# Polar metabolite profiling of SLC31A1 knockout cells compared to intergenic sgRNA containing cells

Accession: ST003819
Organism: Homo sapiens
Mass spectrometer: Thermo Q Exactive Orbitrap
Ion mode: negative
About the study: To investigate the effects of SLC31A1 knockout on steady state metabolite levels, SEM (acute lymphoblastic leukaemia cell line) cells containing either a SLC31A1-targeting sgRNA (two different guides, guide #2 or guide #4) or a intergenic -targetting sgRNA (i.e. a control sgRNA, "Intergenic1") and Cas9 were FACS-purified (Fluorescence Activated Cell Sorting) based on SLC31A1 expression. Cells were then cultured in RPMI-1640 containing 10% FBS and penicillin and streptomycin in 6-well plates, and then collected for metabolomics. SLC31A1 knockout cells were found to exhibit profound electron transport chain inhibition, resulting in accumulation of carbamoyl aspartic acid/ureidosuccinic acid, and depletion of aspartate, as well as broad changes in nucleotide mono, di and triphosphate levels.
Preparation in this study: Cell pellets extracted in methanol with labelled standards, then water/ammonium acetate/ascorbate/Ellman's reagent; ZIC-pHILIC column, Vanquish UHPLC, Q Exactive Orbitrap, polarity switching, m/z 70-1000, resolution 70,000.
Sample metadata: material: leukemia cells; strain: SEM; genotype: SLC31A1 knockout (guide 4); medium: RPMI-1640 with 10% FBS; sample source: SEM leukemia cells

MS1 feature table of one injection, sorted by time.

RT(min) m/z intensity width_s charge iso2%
6.97 155.046 2.3e6 9 - -
6.97 127.004 2.2e6 9 - -
6.97 286.919 1.3e6 145 - -
6.97 175.025 1.1e6 14 - -
6.97 421.079 6.4e5 10 - -
6.97 217.052 5.4e5 7 - -
6.97 393.085 3.9e5 10 - -
6.97 495.079 3.8e5 11 - -
6.97 387.057 3.5e5 15 - -
6.97 364.069 3.2e5 5 - -
6.97 166.015 2.9e5 31 - -
6.97 381.084 2.9e5 8 - -
6.97 363.074 2.5e5 17 - -
6.97 226.036 2.5e5 16 - -
6.97 260.077 2.0e5 30 - -
6.99 233.030 2.1e6 11 1 -
6.99 142.999 5.6e5 9 - -
6.99 409.079 5.5e5 11 - -
6.99 220.046 4.7e5 7 - -
6.99 219.015 2.9e5 12 - -
6.99 332.071 2.8e5 17 - -
6.99 375.057 2.8e5 26 - -
6.99 96.993 2.4e5 6 - -
6.99 493.100 1.8e5 12 - -
6.99 261.996 1.8e5 12 - -
7.01 237.062 1.5e6 12 1 -
7.01 95.014 5.6e5 8 - -
7.01 102.020 5.3e5 8 - -
7.01 520.960 5.2e5 7 - -
7.01 187.042 3.9e5 7 - -
7.01 261.025 3.7e5 16 - -
7.01 135.056 3.7e5 44 - -
7.01 256.046 3.6e5 11 - -
7.01 357.047 3.5e5 13 - -
7.01 439.036 3.2e5 11 - -
7.01 509.096 2.6e5 12 - -
7.01 731.037 2.6e5 7 - -
7.01 272.041 2.2e5 10 - -
7.01 151.051 2.1e5 47 - -
7.03 289.056 2.1e6 29 - -
